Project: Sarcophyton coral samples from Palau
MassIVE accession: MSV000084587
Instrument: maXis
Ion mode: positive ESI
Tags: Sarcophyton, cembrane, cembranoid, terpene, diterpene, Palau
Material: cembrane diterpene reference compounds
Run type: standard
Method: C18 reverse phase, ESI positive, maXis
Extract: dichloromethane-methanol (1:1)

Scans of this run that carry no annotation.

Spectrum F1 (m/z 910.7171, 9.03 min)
910.7166 100
104.0768 8
132.0744 3
373.1898 2
302.8119 2
162.8822 2
643.4310 2
184.8737 2
908.6743 2
908.6192 2

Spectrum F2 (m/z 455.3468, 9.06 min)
455.3466 100
184.8692 10
163.0499 7
181.0617 5
267.1154 4
77.0057 3
209.0591 3
221.0643 3
265.0908 3

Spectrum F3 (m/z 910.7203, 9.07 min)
910.7177 100
104.0760 9
132.0735 3
355.1751 3
133.0755 2
307.1875 2
669.6149 2
263.1097 2
369.1485 2
189.1417 2

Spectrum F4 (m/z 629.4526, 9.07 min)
629.4521 100
627.4313 61
247.1134 14
371.1714 14
184.8685 11
375.2018 11
357.1899 10
325.2086 9
325.1654 8
626.4412 8

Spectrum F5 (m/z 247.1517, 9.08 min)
124.0591 100
148.0627 31
125.0645 15
165.0894 14
107.0305 11
118.9491 10
163.0690 5
136.9557 5
164.9256 5
135.0171 5

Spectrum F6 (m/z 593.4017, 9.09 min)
593.4017 100
335.2131 9
339.1854 5
184.8663 5
252.8640 5
481.2704 5
284.8011 5
591.4128 4
281.1626 4
310.2972 3

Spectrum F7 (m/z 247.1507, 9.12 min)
124.0590 100
148.0607 34
165.0926 15
117.9298 12
107.0281 6
83.0256 6
118.9488 6
206.1102 6
145.9312 5
228.2196 5

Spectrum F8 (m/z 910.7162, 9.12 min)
910.7208 100
104.0753 11
132.0743 8
184.8663 4
343.2218 3
437.1949 3
908.7706 3
325.1581 2
267.1022 2
908.6434 2

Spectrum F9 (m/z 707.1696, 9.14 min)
707.1697 100
705.4684 2
123.0126 2
704.5069 2
705.3965 1
357.0569 1
339.1813 1
359.2089 1
343.2084 1
284.8037 1

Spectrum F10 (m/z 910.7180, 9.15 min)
910.7193 100
104.0769 13
132.0759 7
284.7968 3
668.6299 2
352.8017 2
667.5968 2
437.1882 2
333.1896 2
183.0914 2

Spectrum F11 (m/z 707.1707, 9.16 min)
707.1698 100
705.4950 1
359.0271 1
223.0463 1

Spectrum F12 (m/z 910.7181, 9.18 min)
910.7177 100
104.0743 9
132.0742 6
207.9800 3
907.6143 3
279.1468 3
371.2003 2
439.2253 2
907.7319 2
337.1471 2

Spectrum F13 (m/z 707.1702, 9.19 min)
707.1704 100
705.5173 4
184.8695 3
644.0113 3
200.9340 3
339.1808 3
437.1849 2
357.0582 2
705.4680 2
253.0921 2

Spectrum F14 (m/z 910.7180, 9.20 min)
910.7163 100
104.0766 7
908.7593 5
132.0746 4
343.2088 3
907.7810 3
284.8008 3
569.4144 3
613.4554 3
447.2717 2

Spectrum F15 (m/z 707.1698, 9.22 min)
707.1690 100
569.4231 6
184.8725 5
200.9318 5
204.0473 5
645.4294 4
704.8185 4
181.0620 4
301.0439 4
705.5265 3

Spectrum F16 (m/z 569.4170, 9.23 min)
569.4172 100
311.3010 21
566.6163 20
282.2683 20
283.2673 19
184.8665 14
310.2966 14
204.0436 13
567.3889 12
567.6250 10

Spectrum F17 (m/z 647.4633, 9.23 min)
647.4665 100
645.4530 25
343.2139 6
501.4831 5
519.4941 5
644.4372 4
325.2144 4
389.2216 4
181.0652 4
184.8682 3

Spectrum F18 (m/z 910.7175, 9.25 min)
910.7197 100
104.0742 9
132.0743 6
309.1583 3
284.8016 2
667.6030 2
907.6371 2
908.5445 2
614.4447 2
133.0760 2

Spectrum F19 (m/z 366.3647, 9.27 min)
284.2814 100
366.3634 24
285.2867 18
184.8682 4
123.0124 3
286.2847 2

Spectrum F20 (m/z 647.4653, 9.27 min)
647.4660 100
645.4537 19
184.8684 6
343.2107 5
627.4282 5
501.4851 5
341.1961 4
644.4406 4
339.1842 4
340.1826 4

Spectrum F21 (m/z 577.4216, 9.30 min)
325.2035 100
577.4194 46
326.2072 21
575.4150 17
437.1959 10
133.0744 7
327.2111 7
151.0865 7
307.1944 7
346.7818 6

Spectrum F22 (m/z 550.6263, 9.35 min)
550.6265 100
184.8681 5
296.3163 4
351.1662 3
547.3767 2
123.0133 2
299.3413 2
298.3481 2
209.0579 1
253.1164 1

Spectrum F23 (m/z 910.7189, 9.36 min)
910.7200 100
104.0761 7
907.7756 4
437.1863 4
132.0745 4
284.7955 3
908.7397 3
293.1612 3
327.2328 3
907.4856 3

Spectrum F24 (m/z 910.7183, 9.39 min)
910.7176 100
104.0759 5
597.4285 3
132.0764 3
908.7974 3
437.1925 2
178.0863 2
500.3918 2
303.1628 2
321.1593 2

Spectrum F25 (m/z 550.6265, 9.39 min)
550.6267 100
184.8665 4
296.3197 4
207.0831 1
177.0699 1
548.6180 1
547.3741 1
298.3230 1
325.2030 1
185.1128 1

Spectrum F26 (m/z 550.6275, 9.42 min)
550.6263 100
325.2054 5
184.8674 4
296.3169 3
298.3336 3
548.5994 2
249.0903 2
309.0829 2
339.1823 2
341.2015 1

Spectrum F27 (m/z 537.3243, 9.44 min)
365.1590 100
499.2724 90
309.0942 58
253.0274 53
366.1661 24
421.2227 22
317.2014 17
500.2763 15
282.2672 11
310.0977 9

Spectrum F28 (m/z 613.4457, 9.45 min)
613.4439 100
611.4268 16
610.3426 11
357.1952 9
184.8698 7
611.3380 6
359.2149 5
529.3759 4
355.0639 4
356.1902 3

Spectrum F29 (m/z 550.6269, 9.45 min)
550.6269 100
296.3169 4
184.8656 4
547.3829 3
548.4000 2
298.3354 2
205.0677 2
547.4184 2
74.0599 1
223.0739 1

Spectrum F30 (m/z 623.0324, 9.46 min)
623.0314 100
540.0036 80
477.9857 26
558.0149 26
475.9907 18
393.9642 16
455.9839 15
413.9719 10
415.9658 10
331.9442 8

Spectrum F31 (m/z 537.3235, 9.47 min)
499.2718 100
365.1588 76
253.0288 72
309.0925 72
282.2646 53
256.2512 29
421.2234 24
299.2937 24
366.1623 22
311.2851 20

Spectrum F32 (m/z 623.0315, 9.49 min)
623.0325 100
540.0032 79
477.9843 31
558.0137 27
393.9645 21
455.9828 15
475.9893 14
415.9654 12
541.0040 9
413.9705 8

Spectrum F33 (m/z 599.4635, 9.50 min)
597.4472 100
343.2138 63
599.4607 27
344.2166 24
341.1978 9
541.4200 6
325.2043 6
119.0561 3
177.0675 3
596.5973 2

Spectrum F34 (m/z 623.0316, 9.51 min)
623.0313 100
540.0037 73
477.9855 32
558.0146 26
475.9895 20
455.9824 18
393.9644 16
413.9698 11
415.9674 10
541.0076 10

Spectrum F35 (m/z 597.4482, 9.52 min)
597.4478 100
343.2145 16
341.1996 5
595.4320 5
459.3383 4
339.1855 4
344.2154 3
460.3441 2
313.1979 2
197.0579 2

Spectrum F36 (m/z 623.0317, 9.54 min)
623.0317 100
540.0032 75
477.9861 29
558.0150 25
475.9898 21
393.9651 20
455.9819 16
415.9667 12
541.0066 11
331.9444 11

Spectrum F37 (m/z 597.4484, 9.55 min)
597.4492 100
343.2151 17
595.4321 10
341.1967 5
313.2021 5
339.1823 4
285.1664 3
595.3046 3
179.0488 2
344.2178 2

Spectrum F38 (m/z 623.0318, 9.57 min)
623.0317 100
540.0046 78
477.9841 32
558.0170 31
475.9902 23
393.9633 19
455.9834 18
331.9435 11
413.9698 11
415.9686 11

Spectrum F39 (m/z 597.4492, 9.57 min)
597.4481 100
341.1993 6
343.2163 4
595.4342 2
342.2041 1
595.3817 1
295.1392 1
123.0135 1
313.2061 1
339.1853 1

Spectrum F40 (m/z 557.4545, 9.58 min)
301.2051 100
557.4547 49
302.2083 32
555.3679 31
554.3691 23
283.1935 21
161.1082 16
159.0939 16
145.0744 16
284.8029 15

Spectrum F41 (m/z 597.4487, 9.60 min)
597.4474 100
341.1998 10
343.2130 7
342.2030 3
595.4313 3
313.2036 2
344.2155 2
595.3367 1
181.0646 1
221.0963 1

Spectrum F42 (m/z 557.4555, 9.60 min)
301.2042 100
557.4534 87
326.2060 50
325.2052 41
147.0938 37
554.4233 34
283.1924 32
302.2086 29
555.4358 26
555.3795 26

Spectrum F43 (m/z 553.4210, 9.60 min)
550.6290 100
325.2028 74
551.6300 62
553.4203 25
326.2065 15
307.1938 7
301.2047 3
93.0378 3
133.0725 3
298.3347 3

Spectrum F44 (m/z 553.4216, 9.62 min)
325.2032 100
550.6281 59
553.4208 36
551.6307 29
326.2068 23
307.1944 6
327.2109 4
296.3181 3
298.3358 3
308.1985 2

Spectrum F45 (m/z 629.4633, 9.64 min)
325.2026 100
629.4615 94
627.4418 33
326.2062 31
307.1936 11
327.2224 11
343.2133 10
209.0589 7
373.1906 7
627.3059 5

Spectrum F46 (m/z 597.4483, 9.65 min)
597.4479 100
341.1996 4
595.4343 3
343.2154 3
342.2003 1
343.1862 1
595.3032 1
345.2258 1
181.0652 1
284.8033 1

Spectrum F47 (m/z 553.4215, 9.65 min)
550.6270 100
551.6293 58
325.2035 30
553.4232 12
298.3330 6
326.2018 6
296.3187 5
299.1831 5
301.2013 5
551.3188 4

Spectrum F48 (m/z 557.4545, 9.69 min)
555.4377 100
555.3842 73
557.4501 68
301.2067 63
284.8006 61
554.3627 59
299.1854 44
147.0900 43
133.0747 41
163.0864 41

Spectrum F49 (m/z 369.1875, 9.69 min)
184.8690 100
223.0761 81
123.0139 47
367.1956 42
367.1424 41
183.0402 35
237.0941 29
179.0786 28
203.0859 26
279.1389 25

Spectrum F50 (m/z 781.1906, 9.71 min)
781.1906 100
355.0596 2
184.0528 1
299.0509 1
356.0644 1
357.0543 1
447.2722 1
224.0436 1
778.6872 1
579.4335 1

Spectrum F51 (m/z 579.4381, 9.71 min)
325.2032 100
579.4368 32
326.2058 19
307.1901 8
577.4384 5
327.2094 4
308.1944 4
577.3446 3
161.1064 3
184.8651 3

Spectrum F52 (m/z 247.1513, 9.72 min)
124.0590 100
148.0619 22
165.0907 10
149.0646 7
107.0303 6
105.0391 6
135.9452 5
120.0550 3
108.0318 3
111.0765 3

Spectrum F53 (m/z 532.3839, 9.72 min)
226.0916 100
242.1253 66
529.4601 51
386.2466 48
530.4621 27
227.0945 15
529.3818 14
387.2531 13
158.9424 12
530.4054 11

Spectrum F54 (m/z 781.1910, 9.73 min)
781.1919 100
357.0644 2
184.0511 2
437.1901 2
358.0617 1
299.0508 1
356.0581 1
777.5661 1
779.5565 1
355.0592 1

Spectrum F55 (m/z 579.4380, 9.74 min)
325.2032 100
579.4386 51
326.2064 23
577.4346 9
307.1965 8
327.2078 6
119.0562 5
577.3658 4
282.2651 4
267.2606 4

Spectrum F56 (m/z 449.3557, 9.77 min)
449.3557 100
337.2261 9
209.0583 5
447.2938 4
237.0907 4
447.3450 4
295.1333 3
335.1745 3
184.8685 3
181.0622 3

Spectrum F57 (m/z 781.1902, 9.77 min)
781.1895 100
437.1872 6
449.3588 6
779.5240 6
447.2851 6
385.1726 6
237.0947 5
297.0725 5
184.0514 5
223.0749 5

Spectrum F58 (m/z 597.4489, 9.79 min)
597.4483 100
341.1996 6
339.1847 4
595.4319 3
343.2136 3
342.2010 1
340.1879 1
123.0122 1
209.0591 1
251.1116 1

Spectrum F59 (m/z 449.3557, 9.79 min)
449.3537 100
337.2242 11
447.2607 8
447.3417 7
281.0826 7
447.2298 7
279.1450 7
393.1765 6
313.1154 4
284.8067 4

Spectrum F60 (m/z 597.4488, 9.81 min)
597.4484 100
341.1989 4
342.2033 1
595.4322 1
343.2144 1

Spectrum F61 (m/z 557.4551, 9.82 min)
301.2049 100
557.4534 56
283.1924 31
135.0536 28
95.0538 26
149.0701 25
289.2025 24
302.2089 24
145.0766 22
109.0715 20

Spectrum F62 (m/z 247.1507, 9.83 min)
124.0590 100
148.0616 28
107.0292 15
149.0667 9
165.0921 9
125.0639 5
85.0281 5
107.9280 4
206.1204 4
150.9410 3

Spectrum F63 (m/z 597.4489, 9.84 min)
597.4483 100
341.1974 9
595.4348 6
343.2156 6
342.2038 3
553.4575 2
184.8676 1
339.1799 1
313.2629 1
137.0310 1

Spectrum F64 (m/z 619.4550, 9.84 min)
540.0040 100
619.4546 40
477.9836 35
558.0162 33
455.9809 20
393.9657 19
475.9891 18
415.9662 11
331.9449 11
413.9733 9

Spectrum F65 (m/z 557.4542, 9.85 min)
557.4495 100
184.8689 62
555.4421 28
301.2057 27
329.2372 24
209.0603 23
197.0606 21
555.2948 21
555.3671 21
311.1348 21

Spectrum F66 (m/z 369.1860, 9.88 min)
179.0439 100
237.0947 99
367.1234 95
184.8679 91
197.0578 81
223.0809 64
123.0171 64
367.1633 61
367.2024 61
179.0851 55

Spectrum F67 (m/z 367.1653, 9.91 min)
237.0924 100
181.0636 98
184.8662 93
365.1484 71
365.1876 71
307.1020 69
367.1653 68
179.0462 65
123.0122 51
209.0578 50

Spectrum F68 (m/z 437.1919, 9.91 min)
437.1887 100
184.8683 12
209.0636 11
205.0640 11
267.1055 9
307.1427 8
251.1108 8
435.2742 7
435.2122 6
111.0151 6

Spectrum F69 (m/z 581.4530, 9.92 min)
325.2037 100
581.4522 48
326.2064 17
578.5898 11
133.0743 8
159.0922 7
173.1115 7
579.5875 7
175.1255 7
93.0380 7

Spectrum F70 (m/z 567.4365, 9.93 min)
325.2023 100
567.4378 40
310.2988 28
564.6065 28
326.2069 22
282.2651 21
565.6140 12
307.1948 11
317.2012 9
311.2960 8

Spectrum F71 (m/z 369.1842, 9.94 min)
237.0938 100
123.0131 51
179.0449 50
223.0769 38
367.1704 37
184.8696 27
181.0619 25
235.0758 25
221.0984 25
193.0627 24

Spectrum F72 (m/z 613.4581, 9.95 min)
613.4567 100
325.2031 32
327.2185 27
328.2227 7
326.2050 6
611.4446 5
610.3452 5
610.4405 3
357.2304 2
357.1928 2

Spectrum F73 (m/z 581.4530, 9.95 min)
581.4523 100
325.2036 70
578.5872 21
326.2066 15
579.3217 14
579.5920 13
578.6632 12
579.4269 11
351.1718 9
123.0134 9

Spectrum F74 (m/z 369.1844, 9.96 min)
367.1646 100
237.0936 100
184.8681 89
123.0123 74
179.0449 70
223.0779 64
179.0817 60
207.0819 49
193.0630 45
181.0635 45

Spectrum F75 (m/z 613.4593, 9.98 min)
613.4584 100
325.2036 33
327.2194 33
326.2081 8
328.2229 8
610.3461 2
611.4483 2
357.2303 2
357.1961 1
611.3325 1

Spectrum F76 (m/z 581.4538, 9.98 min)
325.2030 100
581.4547 49
326.2079 22
579.4405 12
579.5872 7
579.3447 5
107.0557 5
119.0564 5
125.0698 4
579.3087 4

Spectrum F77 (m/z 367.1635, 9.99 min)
365.1875 100
367.1646 86
237.0941 79
365.1464 75
165.0298 70
293.1265 64
184.8666 63
181.0638 57
179.0483 53
295.1327 46

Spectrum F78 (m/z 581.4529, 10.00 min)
325.2040 100
581.4520 46
326.2064 21
159.0933 6
267.1973 6
579.4396 5
327.2124 5
578.5804 4
175.1270 4
119.0562 4

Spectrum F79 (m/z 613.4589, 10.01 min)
613.4573 100
325.2032 28
327.2207 27
610.3447 10
326.2065 8
328.2246 6
611.4369 6
357.2337 4
611.3065 4
611.3328 4

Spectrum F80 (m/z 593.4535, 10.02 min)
325.2031 100
593.4518 39
326.2069 22
307.1918 6
341.1991 4
591.4279 3
308.1989 3
177.0672 3
590.4230 2

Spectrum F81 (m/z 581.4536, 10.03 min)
325.2035 100
581.4512 72
326.2056 21
579.4365 11
578.5881 11
578.6616 8
327.2158 6
147.0898 6
323.1891 5
184.8687 5

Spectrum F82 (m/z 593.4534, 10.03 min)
325.2039 100
593.4518 40
326.2047 21
341.1962 16
591.4285 15
339.1858 10
123.0136 7
337.1722 7
307.1933 7
137.0289 6

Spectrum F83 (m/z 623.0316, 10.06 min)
623.0325 100
540.0044 90
477.9848 35
558.0164 26
393.9639 22
475.9887 21
455.9853 20
413.9709 12
415.9654 12
331.9477 11

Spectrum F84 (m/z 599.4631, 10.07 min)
343.2142 100
599.4630 80
597.4470 55
344.2189 26
341.1995 13
277.1665 8
345.2230 3
597.2941 3
321.2321 3
597.3527 2

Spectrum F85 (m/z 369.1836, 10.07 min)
237.0923 100
223.0763 83
181.0628 60
235.1164 55
367.2118 54
90.9445 54
177.0668 51
163.0120 50
293.1243 47
235.0815 44

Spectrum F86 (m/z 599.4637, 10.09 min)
343.2149 100
599.4641 57
344.2191 26
597.4467 16
341.1993 7
345.2237 3

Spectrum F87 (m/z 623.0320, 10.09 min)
623.0319 100
540.0032 79
477.9877 29
558.0145 23
475.9893 17
393.9632 14
455.9835 13
413.9720 9
415.9659 8
541.0052 8

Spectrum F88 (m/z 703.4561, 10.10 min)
703.4555 100
701.4277 6
701.5393 5
701.4960 4
701.5924 4
123.0132 4
197.0596 3
700.4295 3
237.0905 2
107.0564 2

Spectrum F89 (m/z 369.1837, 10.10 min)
237.0927 100
223.0778 65
197.0569 54
209.0590 51
367.1665 43
367.1960 43
179.0553 42
179.0840 42
184.8677 32
236.9852 31

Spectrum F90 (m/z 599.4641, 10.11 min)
343.2159 100
597.4468 30
599.4647 24
344.2181 22
285.1682 9
345.2280 6
341.2003 4
597.3110 3
286.1736 2

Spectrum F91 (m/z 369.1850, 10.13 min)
237.0951 100
181.0635 86
123.0136 86
184.8681 86
367.1991 57
179.0448 48
293.1256 48
183.0414 47
251.1071 46
179.0824 43

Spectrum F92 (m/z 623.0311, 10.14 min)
623.0319 100
540.0040 97
477.9849 40
558.0140 35
393.9644 22
475.9925 20
455.9821 18
541.0091 15
331.9426 14
415.9663 12

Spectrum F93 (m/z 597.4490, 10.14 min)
597.4477 100
343.2148 11
341.2007 6
595.4556 2
342.2056 2
345.2317 2
595.3098 2
344.2191 1
237.0923 1
594.4283 1

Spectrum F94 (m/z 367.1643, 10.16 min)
179.0464 100
365.1884 82
307.1400 59
193.0641 58
237.0922 57
123.0129 53
195.0802 52
309.1144 51
309.1591 49
121.0334 43

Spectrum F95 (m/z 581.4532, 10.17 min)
325.2031 100
581.4523 34
326.2070 22
307.1916 8
327.2103 3

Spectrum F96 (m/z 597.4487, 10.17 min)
597.4484 100
341.1989 9
343.2140 7
595.4592 3
345.2260 2
595.3023 2
342.2029 2
344.2201 2
123.0131 2
595.3484 1

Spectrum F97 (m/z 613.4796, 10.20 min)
357.2311 100
613.4799 29
358.2350 28
339.2191 10
610.3434 7
359.2329 5
611.4714 5
611.3417 4
133.0761 3
181.0632 2

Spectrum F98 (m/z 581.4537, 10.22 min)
325.2035 100
581.4531 30
326.2068 21
307.1921 8
327.2102 2

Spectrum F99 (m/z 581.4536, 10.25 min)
325.2037 100
581.4532 54
326.2069 23
307.1922 6
327.2134 5
579.4359 3
323.1867 2

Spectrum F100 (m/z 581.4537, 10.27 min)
325.2033 100
581.4522 94
326.2071 26
307.1924 8
579.4384 6
107.0549 4
323.1867 3
327.2107 3
578.5851 3
579.3099 2
